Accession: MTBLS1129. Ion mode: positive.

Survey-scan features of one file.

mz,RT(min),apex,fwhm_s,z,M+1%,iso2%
110.972,0.55,2.0e4,3,-,-,-
139.083,0.55,1.6e4,2,-,-,-
141.037,0.55,1.5e4,2,-,-,-
309.047,0.55,1.5e4,2,-,-,-
136.021,0.55,1.4e4,3,-,-,-
265.020,0.55,1.4e4,5,-,-,-
119.015,0.55,9.8e3,2,-,-,-
359.034,0.55,8.2e3,2,-,-,-
173.008,0.55,7.3e3,2,-,-,-
280.136,0.55,6.9e3,2,-,-,-
154.031,0.55,6.0e3,3,-,-,-
345.979,0.55,5.0e3,2,-,-,-
487.010,0.55,4.9e3,2,-,-,-
316.987,0.55,4.8e3,3,-,-,-
258.107,0.55,4.6e3,4,-,-,-
152.000,0.56,2.9e4,3,-,-,-
393.017,0.56,2.5e4,2,-,-,-
304.955,0.56,2.3e4,2,-,-,-
188.017,0.56,2.3e4,2,-,-,-
315.021,0.56,2.0e4,2,1,11,-
169.269,0.56,1.9e4,2,-,-,-
250.125,0.56,1.8e4,2,-,-,-
343.018,0.56,1.5e4,2,-,-,-
387.043,0.56,1.4e4,2,-,-,-
266.017,0.56,1.3e4,2,-,-,-
472.985,0.56,1.2e4,2,-,-,-
502.988,0.56,1.2e4,2,1,18,-
186.109,0.56,1.1e4,3,1,15,-
270.996,0.56,1.0e4,3,-,-,-
371.066,0.56,1.0e4,2,1,34,21
359.029,0.56,9.6e3,3,-,-,-
390.981,0.56,9.6e3,2,-,-,-
510.932,0.56,9.6e3,2,-,-,-
322.966,0.56,9.1e3,2,-,-,-
543.034,0.56,7.2e3,2,-,-,-
294.012,0.56,6.8e3,3,-,-,-
494.955,0.56,5.7e3,2,1,21,-
565.008,0.56,5.6e3,2,-,-,-
394.987,0.56,4.5e3,2,-,-,-
424.991,0.56,9.2e3,2,-,-,-
432.933,0.56,5.8e3,3,-,-,-
124.506,0.56,4.8e3,3,-,-,-
299.037,0.56,4.8e3,4,-,-,-
133.510,0.56,4.5e3,3,-,-,-
356.036,0.57,1.1e4,2,-,-,-
346.993,0.57,8.6e3,3,-,-,-
406.141,0.57,7.6e3,3,1,24,-
80.047,0.57,5.1e3,2,-,-,-
96.041,0.58,1.1e4,2,-,-,-
337.052,0.58,1.0e4,2,-,-,-
87.023,0.58,6.5e3,3,-,-,-
302.966,0.58,5.0e3,4,-,-,-
313.049,0.59,4.8e3,3,-,-,-
324.043,0.59,1.3e4,3,-,-,-
295.063,0.60,6.3e3,3,-,-,-
374.021,0.60,5.0e3,2,-,-,-
137.317,0.60,3.4e4,2,-,-,-
272.967,0.60,1.5e4,3,-,-,-
193.000,0.60,1.3e4,3,-,-,-
205.019,0.60,1.1e4,3,-,-,-
409.000,0.60,5.8e3,2,-,-,-
357.033,0.60,5.7e3,3,-,-,-
237.986,0.61,1.1e4,3,-,-,-
117.516,0.61,6.3e3,3,-,-,-
409.006,0.61,5.0e3,3,-,-,-
418.202,0.62,9.3e3,3,1,20,-
279.089,0.62,6.2e3,11,-,-,-
215.092,0.63,6.1e3,9,-,-,-
258.943,0.63,4.9e3,4,-,-,-
112.975,0.63,4.6e3,10,-,-,-
113.961,0.64,2.6e4,66,-,-,-
236.067,0.64,1.1e4,5,-,-,-
229.152,0.64,6.1e3,3,-,-,-
218.148,0.64,5.2e3,7,-,-,-
218.977,0.64,5.1e3,3,-,-,-
298.037,0.64,5.4e3,6,-,-,-
154.988,0.66,5.8e3,13,-,-,-
279.092,0.66,5.6e3,3,-,-,-
281.017,0.67,5.3e3,4,-,-,-
405.208,0.67,1.1e4,3,-,-,-
158.152,0.67,8.6e3,4,1,13,-
150.075,0.67,8.3e3,3,-,-,-
428.284,0.67,8.0e3,3,1,27,-
134.519,0.67,4.7e3,4,-,-,-
221.014,0.68,1.3e4,3,-,-,-
116.508,0.68,7.5e3,4,-,-,-
348.069,0.68,6.8e3,4,-,-,-
252.962,0.68,6.0e3,3,-,-,-
172.012,0.68,2.5e4,3,2,13,-
153.328,0.68,1.9e4,2,-,-,-
181.018,0.68,1.5e4,3,2,15,-
255.003,0.68,1.4e4,5,-,-,-
361.029,0.68,1.2e4,3,-,-,-
278.017,0.68,1.1e4,3,-,-,-
125.514,0.68,9.8e3,4,-,-,-
510.007,0.68,9.2e3,3,1,17,-
273.038,0.68,7.8e3,4,-,-,-
366.034,0.68,7.7e3,3,-,-,-
533.001,0.68,7.4e3,3,1,24,-
358.992,0.68,7.3e3,2,-,-,-
389.023,0.68,7.3e3,3,1,24,-
135.026,0.68,7.1e3,4,-,-,-
262.040,0.68,6.4e3,4,-,-,-
306.971,0.68,5.8e3,3,-,-,-
426.973,0.68,5.5e3,3,1,21,-
455.946,0.68,4.6e3,3,-,-,-
130.047,0.69,2.2e4,4,-,-,-
250.022,0.69,1.8e4,3,1,9,-
288.958,0.69,1.8e4,4,-,-,-
232.010,0.69,1.6e4,4,-,-,-
320.027,0.69,1.5e4,3,-,-,-
278.020,0.69,1.2e4,3,-,-,-
296.028,0.69,8.1e3,4,-,-,-
327.041,0.69,6.5e3,3,-,-,-
253.981,0.69,6.3e3,5,-,-,-
241.153,0.69,6.2e3,4,-,-,-
338.043,0.69,5.1e3,3,-,-,-
478.940,0.69,4.8e3,3,-,-,-
248.146,0.70,2.9e4,6,1,12,-
320.945,0.70,6.0e3,3,-,-,-
174.989,0.72,7.0e3,5,-,-,-
128.948,0.74,1.9e4,57,-,-,-
279.092,0.74,5.6e3,2,-,-,-
218.974,0.74,4.8e3,3,-,-,-
203.030,0.75,5.3e3,6,-,-,-
139.015,0.75,4.9e3,22,-,-,-
218.977,0.75,4.7e3,5,-,-,-
273.951,0.75,5.8e3,3,-,-,-
158.958,0.76,6.3e3,6,-,-,-
167.010,0.76,5.0e3,14,-,-,-
236.070,0.77,1.5e4,6,-,-,-
218.148,0.77,5.0e3,4,-,-,-
215.089,0.78,6.5e3,13,-,-,-
213.508,0.80,5.4e3,6,-,-,-
171.533,0.81,4.1e4,6,2,13,-
399.001,0.81,5.2e3,7,-,-,-
118.119,0.81,4.9e3,7,-,-,-
346.017,0.81,1.8e4,6,-,-,-
196.984,0.81,1.3e4,6,-,-,-
412.979,0.81,7.7e3,7,-,-,-
218.148,0.81,5.7e3,6,-,-,-
388.063,0.81,5.4e3,7,-,-,-
364.027,0.81,5.1e3,7,-,-,-
292.025,0.81,4.7e3,4,-,-,-
380.992,0.82,1.5e4,6,1,13,7
210.016,0.82,1.4e4,6,-,-,-
180.539,0.82,7.8e3,6,-,-,-
332.009,0.82,6.9e3,5,-,-,-
133.047,0.82,6.4e3,6,-,-,-
306.025,0.82,5.7e3,5,2,31,-
264.048,0.82,4.0e4,5,2,24,-
162.527,0.82,3.1e4,6,2,13,-
313.048,0.82,3.0e4,6,1,23,17
192.005,0.82,1.7e4,6,-,-,-
347.036,0.82,1.5e4,6,-,-,-
261.054,0.82,7.8e3,6,-,-,-
386.083,0.83,1.3e4,4,2,35,-
405.558,0.83,9.4e3,4,2,35,-
344.999,0.83,5.8e3,5,-,-,-
203.004,0.83,9.3e3,3,-,-,-
395.047,0.83,7.6e3,5,-,-,-
269.156,0.83,7.1e3,2,-,-,-
397.068,0.83,7.1e3,3,2,48,-
573.097,0.84,1.9e4,4,1,29,8
283.024,0.84,1.8e4,5,-,-,-
625.065,0.84,8.6e3,5,-,-,-
269.160,0.84,7.6e3,3,-,-,-
317.215,0.84,5.1e3,3,-,-,-
405.055,0.84,3.0e4,4,1,11,6
283.020,0.84,1.8e4,4,-,-,-
590.088,0.84,9.0e3,5,1,21,9
373.557,0.84,8.8e3,4,-,-,-
771.161,0.84,7.4e3,3,1,28,-
511.113,0.84,5.3e3,4,1,27,25
514.569,0.84,5.2e3,3,1,18,-
527.093,0.85,1.2e4,4,1,20,-
708.167,0.85,1.1e4,3,1,29,-
746.112,0.85,8.1e3,3,1,35,-
448.116,0.85,6.0e3,3,1,42,32
464.096,0.85,3.6e4,4,1,18,4
121.062,0.85,1.6e4,4,1,10,-
562.068,0.85,9.0e3,3,1,43,-
483.069,0.85,7.1e3,3,2,38,-
117.054,0.85,6.1e3,4,-,-,-
510.101,0.85,5.8e3,3,-,-,-
167.115,0.85,4.8e3,3,-,-,-
645.171,0.85,4.8e3,3,1,39,-
226.043,0.85,4.6e3,3,-,-,-
604.092,0.86,6.3e3,4,-,-,-
250.051,0.86,6.1e3,3,-,-,-
109.062,0.86,5.3e3,4,-,-,-
204.061,0.86,2.3e4,4,-,-,-
118.062,0.86,2.1e4,4,-,-,-
236.067,0.86,1.0e4,2,-,-,-
103.051,0.86,6.1e3,4,-,-,-
683.117,0.86,5.7e3,3,1,35,-
77.036,0.86,4.8e3,4,-,-,-
401.100,0.87,1.5e4,3,1,23,-
317.996,0.87,9.6e3,5,-,-,-
349.983,0.87,4.6e3,4,-,-,-
134.114,0.87,4.8e3,8,-,-,-
327.029,0.88,2.5e4,5,1,11,-
248.149,0.88,4.0e4,4,-,-,-
279.092,0.89,8.7e3,2,-,-,-
324.074,0.89,5.4e3,3,-,-,-
387.067,0.89,4.9e3,3,-,-,-
197.170,0.90,7.9e3,32,-,-,-
215.089,0.90,5.8e3,2,-,-,-
351.123,0.90,4.5e3,2,-,-,-
360.022,0.90,1.2e4,6,1,17,-
344.055,0.91,1.6e4,5,1,12,-
322.075,0.91,1.6e4,5,-,-,-
464.068,0.91,5.9e3,2,1,19,24
132.100,0.92,3.8e4,3,-,-,-
189.004,0.92,3.8e4,4,-,-,-
86.094,0.92,3.7e4,3,-,-,-
173.027,0.92,1.1e4,4,1,18,-
247.048,0.92,1.0e4,2,-,-,-
189.519,0.92,7.9e3,5,-,-,-
304.063,0.92,6.4e3,5,-,-,-
240.972,0.92,6.3e3,4,-,-,-
274.090,0.92,5.6e3,2,-,-,-
233.040,0.92,4.9e3,3,-,-,-
180.514,0.92,8.5e3,5,2,17,-
205.060,0.92,7.6e3,4,-,-,-
301.142,0.92,5.1e3,2,-,-,-
202.036,0.92,4.9e3,4,-,-,-
347.149,0.92,4.7e3,3,-,-,-
216.053,0.93,2.7e4,2,-,-,-
272.956,0.93,6.8e3,3,-,-,-
215.092,0.95,6.9e3,16,-,-,-
197.124,0.96,1.8e4,3,-,-,-
236.067,0.96,1.6e4,3,-,-,-
218.148,0.96,5.8e3,3,-,-,-
203.031,0.96,5.4e3,2,-,-,-
79.015,0.96,5.1e3,3,-,-,-
283.068,0.96,5.0e3,2,-,-,-
176.034,0.97,1.5e4,4,-,-,-
255.942,0.97,5.4e3,4,-,-,-
234.062,0.99,1.3e4,4,-,-,-
364.136,0.99,1.2e4,4,1,15,-
454.215,0.99,1.2e4,3,1,29,-
462.197,0.99,8.1e3,2,2,50,-
275.087,0.99,7.1e3,5,-,-,-
516.188,0.99,5.5e3,3,-,-,-
301.644,0.99,5.1e3,3,-,-,-
347.145,1.00,3.5e4,4,1,19,-
319.152,1.00,3.0e4,3,1,12,-
470.185,1.00,2.7e4,3,1,17,-
399.111,1.00,2.2e4,3,1,14,-
488.195,1.00,7.6e3,3,-,-,-
416.258,1.00,7.5e3,3,1,31,25
360.178,1.00,7.4e3,4,-,-,-
331.167,1.00,7.2e3,3,1,30,21
317.112,1.00,6.5e3,3,-,-,-
421.091,1.00,5.8e3,4,-,-,-
323.124,1.00,5.4e3,3,-,-,-
623.265,1.00,5.4e3,3,1,28,-
385.662,1.00,5.3e3,2,-,-,-
568.154,1.00,4.8e3,2,-,-,-
341.132,1.00,4.5e3,4,-,-,-
200.073,1.00,1.2e4,4,1,25,15
300.005,1.00,9.0e3,6,-,-,-
268.016,1.00,7.8e3,3,-,-,-
385.094,1.00,7.4e3,4,-,-,-
623.256,1.00,5.5e3,2,1,27,-
232.023,1.00,5.4e3,5,-,-,-
403.103,1.00,5.1e3,4,1,17,-
296.110,1.01,5.7e3,8,-,-,-
318.013,1.01,4.6e3,6,-,-,-
88.951,1.02,2.9e4,1,-,-,-
77.037,1.02,1.7e4,2,-,-,-
220.874,1.02,1.1e4,2,-,-,-
151.032,1.02,9.4e3,1,-,-,-
375.180,1.02,5.7e3,2,-,-,-
310.055,1.04,5.1e3,9,-,-,-
339.078,1.06,7.5e3,3,-,-,-
292.044,1.06,4.6e3,8,-,-,-
290.941,1.09,5.6e3,5,-,-,-
189.004,1.10,8.9e3,3,1,13,-
276.140,1.11,4.9e3,4,-,-,-
220.023,1.11,5.3e3,3,-,-,-
316.049,1.12,6.4e3,31,-,-,-
199.105,1.12,5.0e3,5,2,24,-
290.944,1.14,6.6e3,5,-,-,-
257.975,1.14,5.9e3,5,-,-,-
298.040,1.14,8.9e3,55,-,-,-
311.120,1.16,1.0e4,5,-,-,-
276.140,1.17,1.1e4,4,-,-,-
231.904,1.17,5.0e3,11,-,-,-
276.143,1.18,1.2e4,3,-,-,-
158.958,1.18,7.8e3,30,-,-,-
167.010,1.19,7.0e3,32,-,-,-
279.092,1.19,6.4e3,4,-,-,-
185.020,1.19,5.3e3,12,-,-,-
218.974,1.19,4.8e3,11,-,-,-
273.951,1.20,1.3e4,30,-,-,-
255.942,1.20,8.0e3,15,-,-,-
314.666,1.21,7.3e3,9,-,-,-
112.003,1.22,4.9e3,33,-,-,-
279.089,1.22,6.5e3,6,-,-,-
159.966,1.23,1.0e4,31,-,-,-
130.964,1.23,1.5e4,78,-,-,-
156.038,1.23,7.8e3,32,-,-,-
257.975,1.23,6.1e3,4,-,-,-
272.933,1.23,5.2e3,6,-,-,-
255.938,1.24,7.7e3,3,-,-,-
220.020,1.24,6.2e3,27,-,-,-
153.063,1.25,5.4e3,4,-,-,-
236.070,1.25,2.6e4,13,-,-,-
257.972,1.26,6.3e3,6,-,-,-
218.148,1.27,1.2e4,28,1,15,-
290.941,1.27,7.2e3,10,-,-,-
231.904,1.30,5.3e3,6,-,-,-
246.132,1.30,1.2e4,7,-,-,-
264.141,1.30,6.2e3,14,-,-,-
232.927,1.31,5.6e3,2,-,-,-
290.944,1.33,7.5e3,9,-,-,-
279.092,1.35,6.8e3,6,-,-,-
195.960,1.35,5.6e3,4,-,-,-
141.956,1.35,3.0e4,55,-,-,-
239.098,1.36,7.3e3,3,1,20,-
139.015,1.36,6.5e3,29,-,-,-
215.089,1.36,7.1e3,10,-,-,-
185.020,1.36,5.8e3,17,-,-,-
239.101,1.37,8.0e3,4,1,18,-
214.915,1.37,2.9e4,34,-,-,-
236.070,1.37,2.6e4,10,-,-,-
140.997,1.37,8.9e3,56,-,-,-
136.072,1.37,5.8e3,6,-,-,-
232.924,1.37,5.7e3,27,-,-,-
215.092,1.38,7.0e3,5,-,-,-
265.650,1.39,8.7e3,5,2,31,-
257.975,1.39,6.6e3,7,-,-,-
218.971,1.39,4.6e3,5,-,-,-
290.941,1.40,7.3e3,10,-,-,-
218.974,1.40,4.6e3,8,-,-,-
139.985,1.41,5.3e3,80,-,-,-
257.972,1.42,6.3e3,3,-,-,-
194.150,1.45,5.5e3,60,-,-,-
215.089,1.46,6.4e3,3,-,-,-
284.095,1.46,6.2e3,5,1,17,-
152.054,1.46,3.6e4,5,1,8,-
308.042,1.46,1.0e4,6,-,-,-
220.995,1.47,1.7e4,6,-,-,-
159.025,1.47,1.5e4,8,-,-,-
306.079,1.47,1.1e4,7,-,-,-
272.933,1.47,4.7e3,3,-,-,-
229.152,1.47,6.6e3,4,-,-,-
154.018,1.47,4.7e3,6,2,13,-
292.069,1.48,2.8e4,6,1,13,-
353.038,1.48,2.4e4,6,1,14,-
371.048,1.48,8.5e3,6,-,-,-
119.032,1.48,6.7e3,6,-,-,-
229.149,1.48,6.2e3,6,-,-,-
193.000,1.48,4.7e3,7,-,-,-
309.040,1.49,7.5e3,7,-,-,-
279.092,1.50,6.2e3,6,-,-,-
195.959,1.50,4.8e3,3,-,-,-
198.941,1.52,2.1e4,1,-,-,-
77.038,1.52,1.9e4,1,-,-,-
375.195,1.52,1.7e4,1,-,-,-
163.027,1.52,1.5e4,2,-,-,-
88.021,1.52,1.3e4,2,-,-,-
188.917,1.52,1.3e4,2,-,-,-
220.872,1.52,1.1e4,2,-,-,-
101.948,1.52,4.8e3,52,-,-,-
86.094,1.52,4.6e3,2,-,-,-
110.007,1.53,3.2e4,53,-,-,-
128.951,1.53,1.6e4,22,-,-,-
185.024,1.58,5.5e3,4,-,-,-
272.933,1.58,5.0e3,4,-,-,-
257.979,1.59,6.2e3,3,-,-,-
220.023,1.60,6.1e3,2,-,-,-
231.910,1.61,5.5e3,5,-,-,-
112.006,1.62,5.3e3,15,-,-,-
111.008,1.63,4.8e3,53,-,-,-
173.078,1.66,1.7e4,5,-,-,-
231.907,1.69,5.8e3,4,-,-,-
236.070,1.70,2.7e4,20,-,-,-
218.151,1.70,1.2e4,18,-,-,-
160.985,1.71,1.5e4,51,-,-,-
257.979,1.71,6.9e3,2,-,-,-
159.969,1.71,1.0e4,21,-,-,-
187.055,1.71,6.1e3,50,-,-,-
290.945,1.72,8.6e3,23,-,-,-
272.936,1.72,4.8e3,8,-,-,-
273.955,1.73,1.4e4,22,-,-,-
220.023,1.73,7.7e3,15,-,-,-
128.018,1.74,2.4e4,52,-,-,-
203.033,1.74,1.0e4,50,-,-,-
118.121,1.74,9.8e3,48,-,-,-
79.017,1.74,8.1e3,50,-,-,-
185.023,1.76,6.9e3,14,-,-,-
137.046,1.77,1.7e4,5,-,-,-
293.073,1.77,1.4e4,5,1,14,-
134.117,1.77,1.3e4,8,1,10,-
291.051,1.77,8.3e3,3,-,-,-
275.073,1.77,1.2e4,2,-,-,-
257.975,1.77,6.8e3,3,-,-,-
